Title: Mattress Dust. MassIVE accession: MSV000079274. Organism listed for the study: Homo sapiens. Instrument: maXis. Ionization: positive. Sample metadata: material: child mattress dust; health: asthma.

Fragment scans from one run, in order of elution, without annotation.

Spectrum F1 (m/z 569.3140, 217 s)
569.312 : 100 / 567.296 : 2

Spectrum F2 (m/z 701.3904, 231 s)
701.389 : 100 / 700.381 : 4

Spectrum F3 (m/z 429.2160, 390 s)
429.216 : 100 / 298.274 : 33 / 299.275 : 6 / 327.148 : 6 / 400.177 : 5 / 341.162 : 3
414.191 : 2

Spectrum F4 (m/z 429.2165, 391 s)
429.217 : 100 / 298.274 : 11 / 254.250 : 7 / 312.252 : 6 / 327.145 : 6 / 400.173 : 5
341.164 : 4 / 342.169 : 2 / 401.179 : 2 / 133.066 : 2

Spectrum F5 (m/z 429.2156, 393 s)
429.216 : 100 / 298.273 : 21 / 254.244 : 17 / 312.253 : 15 / 327.150 : 5 / 400.183 : 4
341.168 : 4 / 299.275 : 4

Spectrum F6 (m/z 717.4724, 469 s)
717.472 : 100 / 715.457 : 5 / 421.229 : 3 / 308.270 : 3

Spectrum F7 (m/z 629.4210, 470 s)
629.422 : 100 / 627.403 : 3 / 515.316 : 2

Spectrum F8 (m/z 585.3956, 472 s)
585.397 : 100 / 471.293 : 4 / 507.281 : 2 / 251.047 : 2

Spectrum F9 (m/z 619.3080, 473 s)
619.308 : 100 / 499.361 : 5 / 500.355 : 3 / 539.344 : 3 / 617.416 : 2 / 501.352 : 2
133.084 : 1

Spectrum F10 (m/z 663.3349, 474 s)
663.335 : 100 / 661.420 : 3

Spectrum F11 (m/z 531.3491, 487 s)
531.349 : 100 / 529.371 : 12 / 133.089 : 2

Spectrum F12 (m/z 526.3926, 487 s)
227.200 : 100 / 228.205 : 21 / 524.348 : 5

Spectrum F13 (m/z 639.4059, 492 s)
639.404 : 100 / 553.294 : 2

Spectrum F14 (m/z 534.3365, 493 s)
534.334 : 100 / 531.382 : 26 / 532.376 : 21 / 177.115 : 11 / 144.079 : 6 / 133.086 : 6
289.160 : 6 / 233.069 : 5 / 531.829 : 4

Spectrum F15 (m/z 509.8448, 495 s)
507.328 : 100 / 508.331 : 38 / 177.113 : 7 / 243.116 : 4 / 421.220 : 4 / 171.063 : 3
221.141 : 3 / 333.186 : 3 / 133.085 : 3

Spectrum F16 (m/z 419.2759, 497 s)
419.275 : 100 / 298.284 : 13 / 297.274 : 9 / 293.136 : 6 / 333.166 : 3

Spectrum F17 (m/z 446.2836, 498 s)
446.282 : 100 / 443.331 : 61 / 444.334 : 27 / 177.111 : 16 / 443.266 : 10 / 133.087 : 9

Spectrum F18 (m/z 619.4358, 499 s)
619.435 : 100 / 617.416 : 18

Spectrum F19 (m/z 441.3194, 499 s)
441.315 : 100 / 177.115 : 9

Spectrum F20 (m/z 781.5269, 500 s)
781.526 : 100

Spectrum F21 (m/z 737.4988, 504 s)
737.498 : 100 / 133.086 : 5

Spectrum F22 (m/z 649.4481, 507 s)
649.449 : 100 / 133.087 : 3

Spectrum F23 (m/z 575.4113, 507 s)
575.411 : 100 / 573.393 : 2

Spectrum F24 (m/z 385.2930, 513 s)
385.294 : 100 / 297.280 : 34 / 298.283 : 7

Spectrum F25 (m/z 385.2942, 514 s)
385.294 : 100 / 297.280 : 29 / 298.282 : 6

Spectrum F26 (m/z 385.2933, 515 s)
385.293 : 100 / 297.279 : 92 / 298.283 : 19

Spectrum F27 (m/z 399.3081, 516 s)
399.308 : 100 / 309.279 : 14 / 310.283 : 5 / 297.285 : 1

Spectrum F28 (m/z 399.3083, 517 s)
399.308 : 100 / 309.279 : 11 / 310.281 : 3 / 283.267 : 1

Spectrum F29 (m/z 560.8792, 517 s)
177.115 : 100 / 144.080 : 89 / 133.089 : 68 / 377.213 : 63 / 333.184 : 63

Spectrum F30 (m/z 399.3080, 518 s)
399.307 : 100 / 309.278 : 11 / 310.281 : 2 / 99.045 : 2 / 311.290 : 1 / 190.130 : 1

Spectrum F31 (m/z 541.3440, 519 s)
541.343 : 100 / 340.320 : 18 / 283.267 : 6 / 133.087 : 6 / 166.092 : 6 / 538.326 : 6
123.119 : 5 / 177.111 : 5 / 341.325 : 5 / 289.166 : 5 / 333.188 : 5 / 144.074 : 3

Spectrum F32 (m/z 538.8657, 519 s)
133.087 : 100 / 340.321 : 99 / 144.079 : 77 / 177.112 : 69 / 289.157 : 69 / 124.080 : 62
377.215 : 54 / 166.091 : 47 / 221.141 : 47 / 283.261 : 45 / 399.263 : 44 / 525.273 : 36
341.324 : 35 / 419.215 : 35

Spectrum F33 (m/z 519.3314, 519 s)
519.331 : 100 / 517.367 : 10 / 166.090 : 7 / 177.113 : 4 / 144.079 : 4 / 289.161 : 3
516.321 : 3 / 516.823 : 3 / 333.188 : 3 / 133.088 : 3 / 377.213 : 3 / 221.140 : 2
359.218 : 2 / 413.287 : 2

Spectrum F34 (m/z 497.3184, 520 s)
497.318 : 100 / 133.087 : 8 / 144.078 : 6 / 333.192 : 6 / 177.112 : 6 / 166.089 : 5
494.808 : 5 / 375.198 : 5 / 289.167 : 4 / 178.116 : 4 / 494.306 : 3 / 221.138 : 3
419.229 : 3 / 188.103 : 2

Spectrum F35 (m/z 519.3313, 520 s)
519.331 : 100 / 517.370 : 15 / 282.278 : 13 / 166.091 : 8 / 177.113 : 7 / 283.282 : 6
333.191 : 6 / 133.087 : 5 / 377.215 : 5 / 144.079 : 4 / 221.141 : 4 / 516.321 : 4
399.264 : 3 / 421.233 : 3

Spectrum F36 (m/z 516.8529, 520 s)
133.086 : 100 / 283.263 : 90 / 187.134 : 89 / 177.112 : 50 / 282.279 : 45 / 144.077 : 44
289.162 : 30 / 375.192 : 30 / 284.268 : 28 / 514.436 : 25

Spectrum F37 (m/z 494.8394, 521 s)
133.087 : 100 / 177.111 : 76 / 144.079 : 71 / 333.188 : 59 / 166.091 : 55 / 377.214 : 54
188.106 : 49 / 289.162 : 43 / 463.254 : 34 / 421.233 : 33 / 481.263 : 30 / 233.071 : 30
375.193 : 30 / 243.120 : 29

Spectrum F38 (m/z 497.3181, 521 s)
497.318 : 100 / 177.114 : 5 / 494.809 : 5 / 133.086 : 5 / 144.078 : 4 / 494.313 : 4
421.234 : 3 / 377.214 : 3 / 333.190 : 3 / 188.103 : 2 / 375.197 : 2 / 166.093 : 2
472.285 : 2 / 495.315 : 2

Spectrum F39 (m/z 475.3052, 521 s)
475.305 : 100 / 282.280 : 14 / 473.343 : 13 / 472.297 : 10 / 472.797 : 6 / 311.293 : 6
283.283 : 5 / 144.075 : 5 / 133.087 : 4 / 333.188 : 4 / 177.113 : 4 / 473.298 : 4
377.215 : 3 / 166.088 : 3

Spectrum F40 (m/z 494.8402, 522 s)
144.077 : 100 / 282.279 : 96 / 177.113 : 92 / 377.211 : 86 / 133.088 : 83 / 333.189 : 74
166.090 : 63 / 481.273 : 32 / 221.137 : 30

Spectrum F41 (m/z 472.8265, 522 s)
282.278 : 100 / 133.086 : 97 / 333.187 : 87 / 221.142 : 58 / 177.113 : 54 / 377.215 : 53
421.243 : 41 / 289.164 : 38 / 144.079 : 38 / 399.267 : 32 / 166.091 : 31 / 437.241 : 28
375.197 : 28 / 334.204 : 24

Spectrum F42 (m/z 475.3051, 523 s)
475.304 : 100 / 282.280 : 23 / 473.341 : 13 / 177.111 : 10 / 283.284 : 9 / 133.088 : 9
472.799 : 8 / 311.299 : 6 / 333.188 : 6 / 377.207 : 6 / 472.292 : 6 / 221.134 : 6
419.225 : 5 / 289.166 : 5

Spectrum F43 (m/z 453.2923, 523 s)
453.291 : 100 / 450.784 : 9 / 133.086 : 7 / 233.069 : 5 / 333.184 : 5 / 177.113 : 5
369.293 : 4 / 377.216 : 4 / 450.281 : 4 / 144.075 : 3

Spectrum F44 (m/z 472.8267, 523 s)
471.237 : 100 / 144.077 : 52 / 133.085 : 42 / 333.186 : 34 / 177.110 : 30 / 437.236 : 23
188.100 : 21 / 289.164 : 21 / 277.099 : 19 / 282.280 : 16

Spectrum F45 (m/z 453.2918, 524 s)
453.292 : 100 / 333.188 : 12 / 133.086 : 10 / 450.783 : 10 / 377.216 : 9 / 177.112 : 8
369.288 : 6 / 451.296 : 5

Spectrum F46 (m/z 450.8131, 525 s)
369.297 : 100 / 370.299 : 25 / 177.112 : 13 / 333.187 : 9 / 133.088 : 8 / 289.164 : 5

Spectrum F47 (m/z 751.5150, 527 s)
751.515 : 100

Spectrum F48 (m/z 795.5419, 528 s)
795.542 : 100

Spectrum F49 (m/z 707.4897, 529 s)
707.490 : 100 / 707.207 : 1

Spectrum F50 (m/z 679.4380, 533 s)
679.438 : 100 / 677.433 : 4

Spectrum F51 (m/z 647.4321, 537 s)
647.432 : 100 / 647.337 : 17

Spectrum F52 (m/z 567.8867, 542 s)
177.114 : 100 / 133.088 : 85 / 377.217 : 50 / 144.078 : 41 / 333.188 : 32 / 221.137 : 23

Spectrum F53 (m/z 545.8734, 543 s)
133.087 : 100 / 177.115 : 94 / 333.190 : 60 / 144.077 : 59 / 377.208 : 56 / 166.093 : 50
221.143 : 39 / 289.162 : 33 / 421.244 : 30 / 188.103 : 26

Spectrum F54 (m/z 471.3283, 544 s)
471.328 : 100 / 469.311 : 12

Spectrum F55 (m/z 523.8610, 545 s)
133.087 : 100 / 177.114 : 61 / 333.190 : 49 / 166.088 : 46 / 144.077 : 27 / 377.213 : 25
188.105 : 24 / 155.099 : 23 / 221.142 : 20 / 331.170 : 20

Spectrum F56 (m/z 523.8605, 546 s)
133.087 : 100 / 166.093 : 60 / 177.113 : 51 / 283.262 : 44 / 377.220 : 34 / 255.234 : 30
199.098 : 27 / 144.076 : 27

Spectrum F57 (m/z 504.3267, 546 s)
504.325 : 100 / 144.077 : 8 / 166.092 : 7 / 177.114 : 7 / 501.812 : 6 / 133.087 : 5
377.215 : 5 / 333.181 : 4 / 501.319 : 4 / 221.137 : 4 / 375.200 : 4 / 421.233 : 4
289.159 : 3 / 463.250 : 3

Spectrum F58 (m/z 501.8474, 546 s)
133.088 : 100 / 177.113 : 55 / 333.188 : 51 / 144.076 : 46 / 221.139 : 36 / 166.090 : 31
289.162 : 31 / 481.263 : 28 / 419.220 : 28 / 375.197 : 27 / 427.306 : 21 / 443.292 : 21

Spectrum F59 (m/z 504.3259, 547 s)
504.326 : 100 / 133.088 : 6 / 333.189 : 6 / 501.328 : 5 / 481.258 : 5 / 177.112 : 5
289.163 : 4 / 501.372 : 4 / 221.138 : 4 / 188.104 : 3 / 437.231 : 3 / 144.081 : 3
479.304 : 3 / 502.367 : 3

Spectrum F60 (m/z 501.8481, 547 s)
177.112 : 100 / 133.086 : 94 / 481.268 : 71 / 144.078 : 68 / 333.187 : 52 / 166.090 : 41
413.289 : 32 / 377.208 : 28

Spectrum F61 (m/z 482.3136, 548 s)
482.314 : 100 / 133.085 : 9 / 177.113 : 7 / 333.188 : 5 / 166.093 : 4 / 377.217 : 3
144.078 : 3 / 221.137 : 3 / 289.159 : 3 / 179.123 : 2 / 277.102 : 2 / 419.224 : 2
479.814 : 2

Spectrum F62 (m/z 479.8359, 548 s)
177.113 : 100 / 144.077 : 86 / 133.086 : 66 / 289.157 : 44 / 333.188 : 37 / 166.092 : 34
377.213 : 29 / 419.224 : 29 / 421.239 : 28 / 259.115 : 22 / 155.099 : 21 / 221.139 : 19
463.257 : 18 / 173.078 : 18

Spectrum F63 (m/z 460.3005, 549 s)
460.301 : 100 / 457.792 : 10 / 133.084 : 8 / 177.114 : 6 / 377.209 : 5 / 437.231 : 5
144.078 : 5

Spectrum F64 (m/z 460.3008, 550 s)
460.301 : 100 / 133.086 : 9 / 177.113 : 8 / 458.294 : 8 / 377.219 : 7 / 437.241 : 6
457.295 : 6 / 457.366 : 5 / 144.080 : 5 / 333.190 : 4 / 427.298 : 4

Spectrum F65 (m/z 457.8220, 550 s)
144.079 : 100 / 377.210 : 55 / 133.089 : 52 / 437.225 : 45 / 333.190 : 44 / 177.111 : 40
455.414 : 28 / 419.235 : 27 / 435.270 : 25

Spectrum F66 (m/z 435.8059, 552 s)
413.262 : 100 / 144.076 : 78

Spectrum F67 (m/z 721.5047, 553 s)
721.505 : 100 / 144.079 : 4

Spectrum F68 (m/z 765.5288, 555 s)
765.529 : 100

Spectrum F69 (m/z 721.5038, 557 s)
721.503 : 100 / 283.259 : 1

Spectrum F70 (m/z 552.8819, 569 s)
133.086 : 100 / 177.113 : 63 / 333.185 : 48 / 144.077 : 37 / 166.089 : 35 / 463.247 : 32
378.213 : 32 / 309.281 : 30 / 134.088 : 29 / 199.134 : 29 / 377.209 : 28 / 399.273 : 27
188.107 : 25 / 221.137 : 25

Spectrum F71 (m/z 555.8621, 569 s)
555.861 : 100 / 144.079 : 10 / 177.115 : 9 / 133.089 : 7 / 377.214 : 6 / 166.088 : 5
333.188 : 5

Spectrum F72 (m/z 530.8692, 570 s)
177.114 : 100 / 133.086 : 88 / 333.188 : 53 / 377.217 : 44 / 144.077 : 40 / 529.368 : 33
166.089 : 32 / 289.164 : 28 / 525.286 : 26 / 421.229 : 26 / 419.229 : 26 / 529.315 : 21
443.297 : 21 / 465.274 : 19

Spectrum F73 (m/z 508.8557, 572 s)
133.088 : 100 / 144.077 : 81 / 177.113 : 75 / 377.210 : 56 / 333.186 : 44 / 289.163 : 38
102.070 : 37 / 134.089 : 32 / 166.090 : 29

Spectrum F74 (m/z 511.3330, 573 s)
511.332 : 100 / 177.112 : 10 / 133.086 : 9 / 144.077 : 8 / 333.194 : 8 / 397.277 : 6
166.091 : 6 / 421.242 : 5 / 508.325 : 4 / 188.101 : 4 / 377.217 : 4

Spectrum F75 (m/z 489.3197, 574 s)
489.320 : 100 / 177.116 : 8 / 377.208 : 8 / 289.161 : 7 / 481.255 : 6 / 133.085 : 6
333.185 : 6 / 144.077 : 5 / 487.350 : 5 / 486.815 : 5 / 486.311 : 4 / 457.305 : 4
419.223 : 4 / 188.102 : 4

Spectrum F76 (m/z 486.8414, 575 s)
133.088 : 100 / 144.078 : 52 / 124.084 : 48 / 481.258 : 46 / 177.113 : 46 / 333.189 : 39
377.213 : 39 / 221.140 : 36 / 166.089 : 36 / 419.226 : 26 / 375.202 : 25

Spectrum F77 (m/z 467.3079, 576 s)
467.307 : 100 / 133.086 : 8 / 377.209 : 7 / 177.110 : 7 / 464.798 : 7 / 333.187 : 7
437.232 : 5

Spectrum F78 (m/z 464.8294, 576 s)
333.190 : 100 / 177.111 : 84 / 144.080 : 82 / 377.209 : 77 / 133.088 : 75 / 375.198 : 75

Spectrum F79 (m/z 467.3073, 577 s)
467.305 : 100 / 177.114 : 16 / 144.079 : 13 / 133.086 : 12

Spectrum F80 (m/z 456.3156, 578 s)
339.324 : 100 / 340.328 : 21 / 350.074 : 12

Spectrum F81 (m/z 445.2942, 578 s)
445.290 : 100 / 442.788 : 18

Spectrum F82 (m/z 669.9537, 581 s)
177.115 : 100 / 166.089 : 82 / 133.087 : 68 / 144.076 : 64 / 175.095 : 63 / 188.104 : 60
377.212 : 55 / 221.135 : 50 / 289.159 : 41 / 117.088 : 39

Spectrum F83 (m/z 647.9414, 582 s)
133.086 : 100 / 166.091 : 89 / 144.078 : 75 / 177.113 : 71 / 289.158 : 40 / 188.105 : 33
333.182 : 33 / 210.115 : 25 / 232.126 : 23 / 221.139 : 23

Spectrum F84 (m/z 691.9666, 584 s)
144.077 : 100 / 177.114 : 74 / 133.088 : 60 / 188.102 : 55 / 166.091 : 55 / 221.140 : 50
377.208 : 43 / 333.188 : 36 / 531.353 : 31 / 690.440 : 27

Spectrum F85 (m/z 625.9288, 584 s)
133.087 : 100 / 221.140 : 42 / 177.114 : 34 / 144.076 : 26 / 166.092 : 25 / 169.193 : 20
102.068 : 17 / 569.319 : 17

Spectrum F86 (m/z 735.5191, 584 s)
735.522 : 100 / 133.084 : 2

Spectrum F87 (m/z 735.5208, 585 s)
735.520 : 100

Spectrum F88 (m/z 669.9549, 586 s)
133.087 : 100 / 144.078 : 70 / 188.102 : 67 / 177.111 : 66 / 377.212 : 60 / 333.185 : 56
283.262 : 55 / 210.121 : 47 / 221.140 : 46 / 311.292 : 44 / 657.372 : 44 / 166.091 : 41
175.095 : 34 / 421.236 : 26

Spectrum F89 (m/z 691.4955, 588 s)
691.496 : 100 / 133.087 : 1

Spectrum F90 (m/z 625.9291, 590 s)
283.264 : 100 / 284.268 : 19 / 133.087 : 10 / 177.114 : 6 / 221.138 : 3

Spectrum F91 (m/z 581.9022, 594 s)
283.262 : 100 / 284.265 : 15 / 133.086 : 13 / 177.114 : 6 / 285.267 : 5 / 311.299 : 4
